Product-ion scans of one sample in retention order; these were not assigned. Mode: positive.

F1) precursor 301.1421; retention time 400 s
         M/Z    Intensity
    118.9205           23
    122.9154           22
    131.0872           19
    136.9326          100
    156.9586           25
    158.9270           21
    172.9534           27
    184.0713           38
    197.9931           18
    200.9134           21
    208.9242           22
    210.9642           19
    216.9275           20
    217.1151           18
    218.9106           18
    225.8880           21
    225.9090           27
    228.9734           18
    232.9385           19
    236.9285           22
    238.9023           25
    242.9459           20
    248.9321           18
    251.9151           26
    254.9382           26
    256.8766           20
    267.9104           20
    278.9242           18

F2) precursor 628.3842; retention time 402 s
         M/Z    Intensity
    118.0831           23
    140.0697           23
    152.0721          100
    153.0733           25
    158.9646           23
    170.0810           45
    180.1021           32
    188.0901           41
    189.0965           41
    220.0411           34
    232.0433           23
    233.1421           25
    250.0480           26
    273.0129           24
    276.0586           36
    277.0793           25
    322.0332           27
    358.8508           25
    373.2931           23
    485.7998           28
    491.7749           23
    523.7231           23
    528.2372           28
    544.3393           56
    545.3520           32
    546.3547           32
    546.8410           31
    552.6552           27

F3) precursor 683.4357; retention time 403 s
         M/Z    Intensity
    192.0566           13
    201.1335           15
    207.1073           16
    288.9205           16
    368.8881           20
    407.1863           18
    495.2323           14
    522.2576           18
    527.3046           16
    527.8074           17
    534.2417           18
    538.2235           14
    544.7952           22
    547.0411           12
    547.1994           14
    553.0108           27
    558.0910           21
    559.0458           16
    571.7756           14
    574.2385           19
    581.7025           12
    588.7460           14
    617.1910           12
    639.2788           17
    640.1894           12
    647.7092           13
    651.4221           13
    683.4418          100

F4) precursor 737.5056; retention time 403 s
         M/Z    Intensity
    175.1396           18
    177.1152           14
    268.1091           12
    395.2791           11
    424.2485           13
    447.2495           12
    473.3180           12
    495.2500           11
    496.2603           10
    496.8102           12
    535.3141           10
    565.3029           14
    572.7468           18
    598.7650           18
    606.7586           12
    612.8379           14
    621.7531           11
    625.3909           12
    626.7703           13
    639.6910           12
    641.2826           10
    642.0741           11
    656.0629           13
    670.3828           19
    695.5601           13
    727.4253           13
    729.4342           16
    737.5095          100

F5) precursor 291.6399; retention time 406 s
         M/Z    Intensity
    118.9172           27
    134.9386           28
    136.9308           27
    150.9606           38
    162.8981           29
    182.0061           27
    184.0757           38
    185.0121           27
    192.9430           31
    194.9898           49
    210.9738          100
    213.9334           34
    219.1815           28
    220.0221           31
    228.9825           46
    230.9321           27
    231.0137           34
    233.0783           37
    241.2675           30
    244.9353           30
    249.9190           34
    250.1047           32
    251.9209           26
    258.8701           32
    263.1239           26
    269.9142           27
    276.9169           30
    287.1135           26

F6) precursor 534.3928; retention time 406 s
         M/Z    Intensity
    104.1073           68
    105.1124           30
    121.1040           16
    123.1207           16
    137.1229           15
    184.0750          100
    185.0744           15
    226.2112           17
    300.8852           20
    306.0752           14
    341.2951           17
    353.6969           24
    359.2581           20
    363.8331           20
    369.8787           22
    376.9124           15
    381.8354           15
    403.2322           17
    436.7850           17
    437.9920           16
    452.0943           18
    454.8151           17
    459.3209           17
    475.5288           15
    493.1971           15
    498.3152           15
    532.7845           15
    534.3989           51

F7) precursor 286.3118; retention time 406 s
         M/Z    Intensity
     95.0510           57
     98.9871           36
    104.1053          100
    112.9963           43
    135.9254           43
    136.9322           75
    139.8866           46
    140.0279           45
    142.9967           52
    154.9380           34
    162.9452           58
    163.0251           33
    180.9524           50
    181.8960           33
    184.0724           81
    206.9269           46
    216.9275           33
    222.1171           36
    226.9098           54
    233.1134           38
    234.9418           68
    235.0086           37
    244.9245           87
    252.9454           39
    261.9372           42
    263.9121           34
    263.9671           53
    281.9103           40

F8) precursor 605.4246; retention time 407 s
         M/Z    Intensity
    104.1083            9
    121.0799            9
    144.0744           10
    155.0049            9
    194.1225           12
    197.0784           12
    246.1110            9
    268.0309           10
    280.0455           10
    341.2965           11
    354.1125           11
    381.1823            9
    405.7098            9
    444.0858            8
    477.2223           12
    485.2385           10
    503.2422           10
    506.2813            8
    513.5076            8
    513.7963            9
    517.2848            9
    520.2766            9
    525.3185           12
    527.2908            9
    534.2394            9
    563.3314            8
    603.4394           10
    605.4249          100

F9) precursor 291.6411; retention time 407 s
         M/Z    Intensity
    117.9620           45
    118.9172           37
    135.0820           36
    136.9307           68
    138.9639           45
    168.0772           40
    174.0797           35
    174.9447           35
    177.0384           45
    181.0354           82
    184.0794           45
    193.0840           34
    194.9580           34
    195.9262           50
    199.0755           50
    205.0948          100
    214.9242           46
    229.0457           41
    243.9210           50
    243.9427           39
    252.9232           37
    260.0822           41
    260.9075           44
    269.9137           50
    271.9551           35
    271.9781           41
    278.9242           37
    284.9459           36

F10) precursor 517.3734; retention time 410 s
         M/Z    Intensity
    112.0779            7
    120.0855            7
    124.0787            8
    144.0482            7
    182.0840            4
    184.0771            6
    248.8881            6
    252.2779            6
    282.0707            4
    282.2780            5
    313.2792            4
    323.3238            5
    327.2434            4
    341.1664            4
    344.3240            4
    353.1320            5
    355.1281            4
    356.6900            5
    361.9413            4
    363.2943            4
    374.1780            5
    426.8267            6
    445.2693            4
    459.2996            6
    460.2896            5
    472.8635            4
    515.2318            6
    517.3735          100

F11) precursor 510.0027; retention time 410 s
         M/Z    Intensity
    133.0865           24
    158.9621           25
    184.0740           24
    188.1028           26
    242.8033           29
    288.9292           26
    289.1472           25
    299.2717           26
    335.9738           23
    350.8916           23
    367.3277           24
    367.9025           25
    389.9004           26
    393.3544           25
    397.2520           27
    398.8760           23
    400.3759           25
    429.2271           26
    430.8987           27
    435.8662           25
    439.9894           26
    445.8406           26
    452.1535           27
    470.0115           29
    485.8173           26
    507.3254          100
    508.3202           46
    508.3565           24

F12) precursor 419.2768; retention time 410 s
         M/Z    Intensity
    126.0998           26
    127.0312           26
    160.0908           28
    223.9182           23
    270.3198           23
    278.8677           31
    280.8987           23
    289.9125           24
    293.1414           27
    297.8687           24
    301.1925           28
    302.8873           18
    304.8787           23
    306.8696           28
    312.8883           19
    315.0642           28
    321.3157           27
    325.9953           27
    333.1707           16
    339.9214           32
    349.8857           18
    365.8631           16
    374.8405           25
    378.2892           33
    397.1806           21
    405.1808           16
    409.8774           21
    419.2768          100

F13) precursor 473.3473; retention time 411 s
         M/Z    Intensity
     97.0973            5
    130.0593            5
    154.1216            4
    157.0234            5
    200.0610            6
    247.1267            5
    250.1173            4
    290.3498            4
    293.1065            3
    301.1386            4
    334.8803            4
    352.8590            5
    356.8698            6
    358.8588            4
    361.0407            3
    362.8658            5
    368.8842            5
    371.2196            5
    408.8426            4
    416.8694            5
    418.3661            5
    419.2418            5
    432.8633            5
    438.2920            4
    456.2975            4
    470.8273            5
    471.2593            4
    473.3457          100

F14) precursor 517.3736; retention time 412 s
         M/Z    Intensity
    121.0996           44
    177.9744           32
    180.1822           42
    184.0686           35
    193.9617           38
    208.2057           41
    209.0278           35
    218.1633           32
    238.1124           54
    249.1142           33
    322.3440           43
    347.8079           38
    359.3260           37
    369.8481           36
    376.1594           38
    385.1792           43
    387.1936           32
    387.4716           44
    397.8631           46
    403.8479           40
    429.2024           35
    450.8172           36
    451.8277           39
    455.1801           34
    459.2015           32
    499.3197           38
    511.1606           34
    517.3728          100

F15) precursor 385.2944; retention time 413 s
         M/Z    Intensity
    181.0220           11
    216.9920            9
    217.1006            9
    230.9260            8
    238.8900            9
    239.0008           15
    246.9828            9
    249.0106            8
    252.1073            9
    258.8798           10
    269.8783           10
    270.0810           11
    283.9154           12
    291.1235            9
    300.1330           12
    300.9611           10
    302.9773           12
    316.1248           11
    317.8753           10
    318.8731           10
    324.3289            9
    326.3404            8
    331.2156            9
    349.8708           10
    351.1078            8
    361.1466           11
    368.9110            8
    385.2946          100

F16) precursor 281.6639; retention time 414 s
         M/Z    Intensity
    100.9691           23
    104.1058           65
    112.9894           43
    121.0229           24
    135.1144           35
    136.9295           44
    150.0426           27
    152.9502           25
    158.0401           28
    162.9449           80
    163.0242           25
    163.1496           25
    167.0455           21
    178.0461           23
    184.0747          100
    184.1334           22
    185.0714           35
    192.9609           35
    198.9723           24
    233.8963           21
    240.1079           22
    250.9710           24
    260.9300           23
    261.1293           22
    269.9213           25
    272.2867           23
    277.1687           22
    277.9247           22

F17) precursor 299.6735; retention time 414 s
         M/Z    Intensity
    104.1057          100
    109.1060           30
    112.9924           69
    117.0710           29
    131.0075           33
    136.9327           67
    139.0358           34
    143.9956           29
    154.9157           27
    158.0431           36
    173.1383           28
    184.0747           60
    192.9576           63
    196.9667           28
    206.9269           30
    208.0133           36
    220.9204           35
    222.0269           30
    226.0125           27
    236.9775           27
    240.1066           40
    252.1357           41
    254.9920           40
    259.2866           32
    266.9609           32
    279.1469           28
    291.9050           32
    296.0670           35

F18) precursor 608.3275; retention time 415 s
         M/Z    Intensity
    104.1088          100
    109.0790           19
    180.9578           15
    195.0719           19
    226.9721           20
    296.0510           30
    310.8990           15
    316.9499           16
    340.9679           19
    362.2140           16
    381.1629           15
    391.1707           15
    415.1970           17
    444.6521           16
    463.7975           17
    477.2300           22
    485.8042           19
    486.7943           19
    506.2958           39
    507.2759           18
    562.3220           55
    565.3265           15
    580.3154           16
    590.8146           21
    593.2358           15
    605.4276           32
    606.4375           18
    608.3281           29

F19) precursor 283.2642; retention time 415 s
         M/Z    Intensity
     97.0640           36
     97.9641           33
    104.1087           84
    107.0845           32
    112.9911           32
    118.9209           74
    119.0865           31
    120.9551           33
    121.1018           83
    136.9304          100
    139.0405           36
    154.9415           61
    158.9345           37
    160.9582           32
    163.1547           73
    168.9194           38
    169.9297           32
    184.0766           56
    185.9065           39
    191.1872           32
    206.2061           36
    212.9796           56
    215.8852           39
    223.0985           35
    223.9241           33
    255.9676           38
    269.9208           36
    274.1189           36

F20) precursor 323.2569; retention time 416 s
         M/Z    Intensity
     95.0860           26
    104.1066           31
    112.9905          100
    118.9215           26
    120.9266           25
    133.9625           37
    139.0358           43
    143.0848           28
    154.9391           35
    162.9460           30
    167.0493           48
    167.1419           31
    174.9476           28
    180.9573           28
    182.9874           32
    184.0746           81
    210.9667           84
    224.9110           36
    234.8977           32
    238.8993           34
    240.1159           39
    243.1321           31
    258.0415           27
    261.9275           39
    290.9028           32
    291.0522           28
    300.8990           30
    321.2123           30

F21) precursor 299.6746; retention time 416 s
         M/Z    Intensity
    104.1056           35
    112.9928           35
    118.9207           28
    136.9303           89
    155.9454           30
    158.0451           35
    160.1159           32
    167.0416           50
    181.0060           28
    184.0768          100
    199.1682           31
    199.8907           33
    212.9303           43
    217.9576           32
    218.9047           33
    226.0204           27
    231.9281           35
    235.9003           30
    239.1823           28
    240.0974           35
    244.9478           40
    248.9415           32
    248.9792           39
    254.9995           31
    257.2495           34
    258.2837           28
    264.9024           30
    283.8785           28

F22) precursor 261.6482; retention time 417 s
         M/Z    Intensity
    131.0029           26
    133.9648           29
    134.9433           23
    136.9297           45
    152.9487           29
    162.9184           26
    168.9220           22
    184.9580           24
    196.9220           22
    197.1343           22
    200.9182           27
    202.0547           29
    202.9241           25
    205.1414           28
    210.9716           29
    211.9180           22
    216.9275           26
    216.9744           34
    218.9362           41
    218.9474           29
    224.9140           27
    226.9362           28
    229.1300           26
    234.9384           24
    236.9469          100
    254.7242           23
    254.9576           26
    257.9456           21

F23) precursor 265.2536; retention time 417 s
         M/Z    Intensity
     93.0726           89
    102.9425           70
    105.0002           78
    128.9812           69
    138.9631           64
    148.9622           64
    152.9601           69
    156.0722           62
    156.9337          100
    162.9235           77
    167.0339           64
    170.0776           62
    170.9638           82
    199.1120           86
    201.9443           97
    202.9439           74
    210.9052           82
    213.0755           86
    218.8752           67
    219.9217           62
    222.9365           63
    223.9420           77
    227.1431           78
    230.9260           95
    231.9281           71
    236.9040           74
    240.9276           67
    253.0752           69

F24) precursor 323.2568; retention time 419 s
         M/Z    Intensity
    104.1088           51
    115.9646           52
    118.9215           91
    119.0019           49
    138.9396           50
    138.9889           55
    154.9420           82
    184.0737           58
    186.2247          100
    187.1460           57
    205.0787           52
    205.8918           49
    210.9630           49
    212.9128           61
    216.8776           57
    216.9099           80
    220.8790           47
    222.9424           66
    234.9002           50
    244.0982           47
    245.0568           60
    250.8985           68
    252.9071           47
    254.9021           55
    260.9139           56
    261.9114           60
    291.0182           56
    299.9090           68

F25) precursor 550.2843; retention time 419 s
         M/Z    Intensity
    104.1118           55
    166.0887           17
    181.0354           24
    184.0755          100
    185.0807           23
    231.1257           32
    236.0043           19
    266.0925           21
    304.1181           19
    310.8709           19
    355.7735           19
    405.2289           17
    444.2535           18
    451.4893           20
    461.2407           21
    461.2808           20
    462.2687           20
    471.7130           22
    479.2567           27
    480.2580           31
    481.2572           34
    489.2783           21
    504.2707           29
    507.2401           18
    516.7463           20
    522.2772           17
    533.3865           32
    534.3659           20

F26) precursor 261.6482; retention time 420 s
         M/Z    Intensity
    115.9668           48
    117.0688           31
    142.0535           34
    143.9932           28
    158.9395           30
    164.9212           31
    166.8950           35
    176.9642           34
    180.9417           28
    183.9363           37
    198.0323           29
    198.9632           42
    200.9287           76
    201.9313           35
    212.9361           34
    217.8841           34
    218.9311           46
    220.9376           68
    226.1753           35
    229.1300           40
    236.9475          100
    237.9569           35
    238.9546           35
    242.9583           31
    254.9148           39
    254.9613           60
    255.9517           37
    259.9279           37

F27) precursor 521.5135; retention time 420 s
         M/Z    Intensity
     98.9851           53
    104.1071           42
    156.0846           42
    184.0731           81
    258.1121           47
    292.9055           38
    341.2914           40
    369.6606           51
    383.4744           41
    385.1769           52
    395.4860          100
    432.8094           62
    433.3147           47
    446.8623           35
    450.8510           61
    452.4921           43
    453.4875           44
    454.8661           37
    462.8159           41
    487.0420           36
    495.2943           48
    497.2939           37
    498.5062           36
    500.8997           48
    505.3414           44
    506.3518           38
    507.5079           44
    519.8408           39

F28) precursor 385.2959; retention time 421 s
         M/Z    Intensity
    129.1010           10
    132.0826           11
    136.0808            9
    143.9956            9
    166.9567           10
    170.1062           10
    188.9171           13
    204.9391            7
    210.8936           10
    214.9212            9
    232.9233            7
    233.0661            8
    273.8521           14
    278.8544           10
    298.0060           12
    302.8561            9
    312.8144           12
    315.0288           11
    319.2144            7
    319.8904           13
    324.3230           12
    332.2124           10
    337.8660            9
    338.3454            8
    364.1179           11
    369.2169            7
    372.2172           12
    385.2923          100

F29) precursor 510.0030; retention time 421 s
         M/Z    Intensity
    104.1055          100
    167.9818           57
    189.1168           54
    288.9171           47
    291.8914           46
    298.9103           42
    336.9521           41
    337.2371           41
    341.2952           54
    371.8986           49
    390.8925           42
    391.8599           49
    392.8612           67
    395.2474           52
    397.3432           46
    404.7283           43
    404.8004           49
    415.1727           66
    429.3715           58
    432.7473           44
    441.3388           40
    446.0129           62
    464.8611           41
    469.2826           41
    469.8389           49
    487.7581           63
    507.3432           82
    508.3569           46

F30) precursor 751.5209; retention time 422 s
         M/Z    Intensity
    133.0886           23
    147.0977           17
    184.0753           31
    186.1046           21
    200.1327           20
    231.1771           20
    250.2589           17
    261.0875           16
    304.9621           20
    308.2168           22
    342.1007           18
    343.1654           15
    359.2618           18
    400.1768           16
    432.5031           22
    474.2191           19
    565.4448           13
    614.8200           15
    621.7679           19
    629.5586           15
    639.7413           15
    643.2294           20
    644.7496           14
    656.7971           19
    658.8849           17
    688.7169           14
    717.6836           14
    751.5202          100

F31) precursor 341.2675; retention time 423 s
         M/Z    Intensity
    158.9270           37
    175.0342           51
    184.0785          100
    191.0678           48
    192.9651           40
    197.9035           40
    204.8907           48
    205.1300           36
    216.9157           35
    225.0991           39
    229.1089           60
    234.9110           40
    240.2699           35
    240.9585           41
    244.9197           49
    252.9042           36
    254.9211           37
    265.0838           43
    275.1579           59
    280.8954           41
    287.9065           53
    290.8960           41
    298.2603           41
    301.0716           47
    303.8960           44
    325.3668           37
    326.1822           45
    339.1806           42

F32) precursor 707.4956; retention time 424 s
         M/Z    Intensity
    131.0735            8
    133.0829            7
    149.1177            7
    184.0790            7
    198.1331            9
    231.0682           10
    240.1806            6
    323.3882            7
    351.2421            8
    360.7118           10
    369.6644            9
    375.8777           10
    429.8335            7
    430.8409            5
    431.3656            7
    488.2901            7
    530.7606            7
    548.3359            7
    579.4294            7
    603.7474            6
    611.8824            7
    612.3207            5
    612.7886           10
    644.7041            8
    646.4233            6
    681.4034            6
    705.6742            8
    707.4936          100

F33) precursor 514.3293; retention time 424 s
         M/Z    Intensity
     98.9812           23
    104.1070          100
    120.9682           20
    124.9993           23
    137.0786           23
    145.9962           22
    176.9917           32
    178.0009           20
    184.0752           38
    185.0812           22
    186.0832           22
    237.1093           19
    258.2781           19
    261.0972           19
    268.2982           25
    294.3208           20
    323.2522           21
    335.3211           19
    344.8634           21
    380.3629           21
    406.3755           21
    410.8894           22
    426.8267           24
    434.7949           24
    448.3360           19
    454.2804           21
    471.2932           53
    511.3963           29

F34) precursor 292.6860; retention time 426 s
         M/Z    Intensity
    104.1080           56
    112.9900           73
    118.9910           70
    131.0553           65
    136.9302           51
    149.0399           79
    154.9374           56
    184.0726           52
    210.9659           87
    213.0494           51
    228.9798           56
    230.9260           61
    232.9203           60
    233.8963           62
    243.9645           56
    244.0266           53
    251.9146           53
    253.2113           56
    254.1464           53
    260.9236           62
    263.1465           58
    266.9470           57
    269.9208           56
    276.8904          100
    278.9308           51
    284.1663           78
    290.9028           54
    291.1676           67

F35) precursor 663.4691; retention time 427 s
         M/Z    Intensity
    104.1088            6
    122.0959            7
    205.1430            7
    240.1529            7
    260.1654            7
    308.9160            7
    341.2972            7
    363.2222            6
    388.8911            9
    447.1190            9
    471.0865            7
    480.7815            6
    489.2713            7
    498.8840            6
    513.2180           12
    514.2294            6
    517.7964            5
    532.3803            8
    536.3137            7
    550.3137            6
    554.4532            7
    556.7753            6
    614.2428            7
    614.3137            6
    616.3280            8
    622.9794            5
    660.4439            6
    663.4708          100

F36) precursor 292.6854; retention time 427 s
         M/Z    Intensity
    104.1077           20
    112.9941           27
    125.0026           27
    127.0043           21
    131.0006           44
    136.9310           38
    146.9215           25
    158.9611           25
    176.9404           20
    178.0381           20
    184.0714          100
    210.9745           39
    212.9187           26
    222.8949           24
    225.0483           22
    244.0266           23
    244.9166           28
    246.9265           19
    249.1865           21
    253.1416           19
    254.9961           20
    258.0383           43
    260.9180           21
    261.9211           19
    263.1529           25
    275.1777           22
    277.0892           23
    284.2039           22

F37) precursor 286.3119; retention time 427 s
         M/Z    Intensity
    118.9237           35
    128.9902           26
    135.1190           30
    136.9393           41
    160.9152           32
    168.9737           37
    174.9684           26
    178.9075           38
    178.9421           38
    178.9608           34
    180.8989           37
    200.9299           26
    216.9232           32
    218.9489           29
    223.0881           41
    226.9092           27
    227.1011           23
    234.9354          100
    240.9153           25
    242.9490           26
    244.9197           32
    251.9461           34
    252.9262           41
    260.9300           33
    260.9589           37
    261.9146           37
    270.9288           43
    280.9354           30

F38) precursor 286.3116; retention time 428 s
         M/Z    Intensity
    105.1083           44
    135.1213           39
    136.9329           84
    138.9326           39
    138.9701           48
    139.0124           57
    144.0482           56
    144.9693           39
    146.9963           48
    153.0216           54
    174.9289           52
    175.0667           57
    176.0758           47
    179.9792           64
    186.0531           64
    190.9683           48
    210.9659           61
    226.9032          100
    232.9476           50
    234.9445           55
    238.9043           46
    238.9269           51
    241.1068           47
    242.0100           59
    242.9156           88
    252.9451           44
    274.9136           72
    278.9408           40

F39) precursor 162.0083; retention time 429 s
         M/Z    Intensity
     88.9547           55
     91.0523           42
     97.9602           45
    102.0137           52
    115.9625           66
    116.9311           66
    118.0663           59
    121.0842           50
    123.0765           45
    134.0972          100
    135.1028           42
    139.0264           62
    145.0762           61
    146.0784           49
    146.0953           46
    149.1201           44

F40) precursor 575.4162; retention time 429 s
         M/Z    Intensity
     95.0898            2
    133.0817            2
    136.9342            2
    158.0976            2
    244.9291            2
    269.0844            2
    312.0546            2
    336.3387            2
    339.1732            2
    346.2692            2
    348.1642            2
    371.2234            2
    378.8197            1
    392.8572            2
    394.8281            2
    408.8305            2
    410.8127            2
    417.6622            2
    427.3202            2
    431.8618            2
    437.0304            2
    453.8012            2
    501.6705            2
    514.7892            2
    535.7977            2
    554.3502            2
    573.0027            2
    575.4168          100

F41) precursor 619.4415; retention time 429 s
         M/Z    Intensity
    117.0925           18
    143.1038           12
    147.1025           14
    159.1479           17
    189.0402           15
    244.0950           11
    251.1507           17
    264.2744           12
    280.9020           14
    289.1505           13
    293.1611           18
    301.1441           13
    313.1559           11
    329.1976           12
    336.2912           13
    384.8943           11
    408.8184           19
    425.2903           13
    460.8449           14
    462.8508           12
    466.8585           16
    484.8177           14
    519.8000           13
    534.7939           17
    540.0096           17
    546.8550           19
    617.1923           24
    619.4432          100

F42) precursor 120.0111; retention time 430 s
         M/Z    Intensity
    105.0634           15
    106.0657           83
    107.0741          100

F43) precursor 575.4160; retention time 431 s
         M/Z    Intensity
    104.1071           10
    123.0434            9
    144.0744           12
    158.0951           12
    180.9257            7
    184.0762           16
    184.1334            7
    236.9346            7
    279.1569           10
    284.8652            9
    333.2107            8
    335.1571            8
    344.8856            7
    362.1042           10
    377.8596            9
    393.7335           11
    454.1871           13
    455.8258           11
    462.8208           11
    468.8449           10
    469.2411            7
    475.2858            8
    475.8326            7
    486.7960            8
    508.8235            9
    530.2985            8
    559.3282            8
    575.4156          100

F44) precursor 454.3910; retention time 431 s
         M/Z    Intensity
    127.1120           55
    129.0467           45
    135.1213           40
    205.9832           49
    242.9273           50
    261.1165           48
    275.2899           45
    296.8734           52
    297.2027           45
    300.8472           44
    301.1061           48
    308.8880           55
    311.2289           57
    316.8506           56
    322.8623           41
    323.3452           62
    346.8509           47
    351.9138           40
    360.8933           44
    389.8965           55
    392.8770           53
    394.2035           55
    395.1841           54
    397.8154           53
    398.8044           47
    419.3315           55
    432.7680           49
    454.3867          100

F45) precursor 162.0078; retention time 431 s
         M/Z    Intensity
     97.9936           57
     99.9916           46
    120.9529           23
    122.0190           35
    129.9458           45
    132.9394           46
    134.0960          100
    134.9456           32
    135.1050           56
    144.9669           45
    146.0841           40
    148.1132           39

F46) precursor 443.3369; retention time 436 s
         M/Z    Intensity
    125.0427            6
    130.8890            6
    186.9173            6
    206.0946            7
    264.8765            6
    278.9608            5
    292.9022            7
    296.8768            5
    299.2717            7
    299.9228            7
    302.8942            5
    306.6883            7
    310.1450            8
    310.8834            7
    315.8949            5
    327.2038            5
    332.0528            6
    337.2081            6
    341.2399            6
    344.1985            8
    344.8856            7
    345.8583            7
    348.8553            6
    362.8578            5
    362.8699           11
    417.2230            5
    425.8979            7
    443.3338          100

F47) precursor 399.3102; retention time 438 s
         M/Z    Intensity
    105.0695           11
    111.1150            9
    121.0974            9
    131.0029            9
    140.9597            9
    172.1081           11
    188.0127            8
    218.1045            9
    228.1490           12
    253.8514           11
    258.8830            8
    274.9169            9
    275.0984            9
    276.9633            9
    280.9187            9
    286.8842           10
    291.0318            8
    291.1948           10
    293.8942           13
    299.1959            8
    299.9055            9
    303.1852            9
    305.0385           10
    318.8933           12
    329.8913           11
    356.8968            8
    360.3793           13
    399.3107          100

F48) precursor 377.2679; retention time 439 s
         M/Z    Intensity
    107.0721           45
    128.9540           42
    129.0784           46
    131.0052           42
    157.1382           33
    196.9192           43
    201.0883           43
    212.9390           41
    224.9080           37
    242.8994           40
    246.8796           37
    260.8753           49
    261.9114           46
    264.2679           49
    276.8902           35
    290.8960           56
    294.1638           34
    294.8994           58
    295.9037           41
    303.8821           40
    305.8768           45
    308.9125           49
    310.9226           40
    312.9108          100
    324.3301           33
    329.9130           43
    330.9178           35
    346.8509           35

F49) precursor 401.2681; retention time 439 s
         M/Z    Intensity
    117.0516           22
    189.1661           16
    194.9330           21
    197.9875           25
    206.0832           25
    236.9040           12
    240.8875           31
    247.0829           25
    256.0632           30
    280.9487           20
    283.2585           23
    290.8926           24
    292.8204           20
    296.8752           29
    304.8891           18
    305.2471           23
    307.1834           26
    312.8918           26
    313.1066           21
    330.3867           10
    334.8657           27
    339.8517           35
    340.3545           29
    354.0563           17
    355.3607           21
    360.8857           26
    399.2696           21
    399.3064          100

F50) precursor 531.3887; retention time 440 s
         M/Z    Intensity
    134.9918           19
    152.9970           23
    209.0163           25
    224.9080           23
    263.1303           20
    264.2647           22
    267.0934           18
    282.2178           21
    291.1914           20
    299.7367           21
    321.2159           18
    321.9046           19
    343.2059           21
    356.7163           20
    368.7772           24
    373.2316           20
    386.8412           21
    389.3112           19
    407.1662           22
    417.2433           25
    445.3112           18
    470.8014           22
    471.2878           20
    472.2794           20
    507.1190           18
    526.2631           20
    529.8577           21
    531.3889          100

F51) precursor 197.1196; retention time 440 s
         M/Z    Intensity
     95.0452           19
     95.0879           26
    106.9918           31
    111.0835           35
    116.9354           19
    116.9741           24
    117.9339           27
    120.9557           25
    131.0021           28
    137.0576           19
    138.9567           67
    140.9646           36
    150.9508           33
    152.9527           17
    154.0425           10
    154.9677           23
    156.9648          100
    158.9697           54
    174.9695           87
    175.9755           21
    176.9836           57

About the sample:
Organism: Homo sapiens
Mass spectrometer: maXis
Preparation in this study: Mucus samples analysed by UPLC-MS/MS on a maXis QTOF instrument.
Material: sinus mucus
Project: CF sinusitis samples
Tags: cystic fibrosis, sinusitis, sputum
